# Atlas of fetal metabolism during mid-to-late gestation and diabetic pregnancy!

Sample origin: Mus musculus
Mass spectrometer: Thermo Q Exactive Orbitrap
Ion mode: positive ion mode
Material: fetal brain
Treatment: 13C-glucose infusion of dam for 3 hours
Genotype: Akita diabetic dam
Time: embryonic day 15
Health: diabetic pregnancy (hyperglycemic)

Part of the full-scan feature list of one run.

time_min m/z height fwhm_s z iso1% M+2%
17.98 484.894 4.5e4 38 - - -
17.98 206.943 3.5e4 48 - - -
17.98 358.879 3.0e4 24 - - -
17.98 180.964 2.7e4 48 - - -
17.98 250.932 2.3e4 48 - - -
17.98 308.885 2.2e4 28 - - -
17.98 464.843 2.0e4 24 - - -
17.98 226.904 1.6e4 31 - - -
17.98 374.856 1.6e4 27 - - -
17.98 530.813 1.2e4 20 - - -
17.98 414.848 1.2e4 24 - - -
17.98 118.120 1.0e4 266 - - -
17.98 402.014 8.1e3 31 - - -
17.98 266.896 8.0e3 28 - - -
17.98 480.819 7.6e3 20 - - -
17.98 219.098 6.1e3 38 - - -
17.98 142.122 6.0e3 160 - - -
17.98 134.045 5.5e3 282 - - -
17.98 201.123 5.2e3 177 - - -
17.98 234.171 4.9e3 31 - - -
17.98 294.922 4.5e3 14 - - -
17.98 118.091 4.2e3 28 - - -
18.04 158.165 1.9e5 66 1 8 -
18.04 312.906 2.4e4 35 - - -
18.04 398.871 2.2e4 27 - - -
18.04 356.896 1.8e4 31 - - -
18.04 378.878 1.6e4 34 - - -
18.04 286.927 1.1e4 28 - - -
18.04 570.807 8.8e3 24 - - -
18.04 440.875 8.8e3 59 - - -
18.04 139.029 5.5e3 135 - - -
18.04 356.855 5.0e3 14 - - -
18.09 89.108 1.1e5 334 - - -
18.09 212.014 4.7e4 45 - - -
18.09 72.081 2.6e4 331 - - -
18.09 444.849 1.1e4 31 - - -
18.09 506.850 7.4e3 24 - - -
18.09 320.903 5.2e3 18 - - -
18.15 517.863 8.2e3 18 - - -
18.15 528.854 8.0e3 18 - - -
18.15 139.111 6.7e3 303 - - -
18.15 678.785 5.8e3 28 - - -
18.21 705.836 4.2e4 24 - - -
18.21 738.809 3.9e4 24 - - -
18.21 842.801 3.8e4 24 - - -
18.21 727.818 3.7e4 21 - - -
18.21 822.791 3.4e4 24 - - -
18.21 769.810 2.8e4 24 - - -
18.21 895.782 2.5e4 21 - - -
18.21 579.863 2.2e4 24 - - -
18.21 216.066 1.9e4 59 - - -
18.21 780.800 1.7e4 21 - - -
18.21 184.961 1.6e4 62 - - -
18.21 166.975 1.3e4 83 - - -
18.21 665.817 1.1e4 18 - - -
18.21 675.338 1.0e4 18 2 51 -
18.21 664.347 8.8e3 18 - - -
18.21 948.763 8.7e3 18 - - -
18.21 706.337 8.4e3 18 - - -
18.21 749.800 7.3e3 14 - - -
18.21 844.772 6.9e3 21 - - -
18.21 164.128 5.5e3 187 - - -
18.21 153.050 5.4e3 90 - - -
18.21 447.345 5.2e3 28 - - -
18.27 380.899 1.8e5 34 1 6 -
18.27 526.882 1.5e5 31 1 7 5
18.27 340.881 1.4e5 31 - - -
18.27 716.827 1.3e5 24 1 11 -
18.27 632.845 1.1e5 28 1 11 -
18.27 402.881 1.1e5 34 1 4 -
18.27 548.863 1.1e5 31 1 8 -
18.27 800.809 9.3e4 24 1 14 -
18.27 486.863 9.0e4 31 - - -
18.27 424.863 7.8e4 31 - - -
18.27 464.881 7.6e4 31 - - -
18.27 884.792 7.4e4 24 1 15 -
18.27 380.873 7.1e4 31 - - -
18.27 610.863 7.0e4 28 - - -
18.27 570.845 6.5e4 31 - - -
18.27 446.845 6.3e4 31 - - -
18.27 654.827 6.1e4 24 - - -
18.27 674.836 6.0e4 24 1 9 -
18.27 694.845 6.0e4 28 - - -
18.27 758.818 4.7e4 24 - - -
18.27 968.774 4.5e4 24 1 15 -
18.27 663.845 4.2e4 24 - - -
18.27 621.854 4.2e4 24 - - -
18.27 778.827 4.0e4 24 - - -
18.27 676.809 3.9e4 31 - - -
18.27 442.899 3.8e4 34 - - -
18.27 256.058 3.8e4 142 - - -
18.27 747.828 3.8e4 24 - - -
18.27 590.854 3.4e4 24 - - -
18.27 592.827 3.4e4 28 - - -
18.27 926.783 3.3e4 18 - - -
18.27 685.827 3.3e4 21 - - -
18.27 643.836 2.9e4 24 - - -
18.27 811.800 2.9e4 24 - - -
18.27 906.773 2.9e4 24 - - -
18.27 508.845 2.9e4 31 - - -
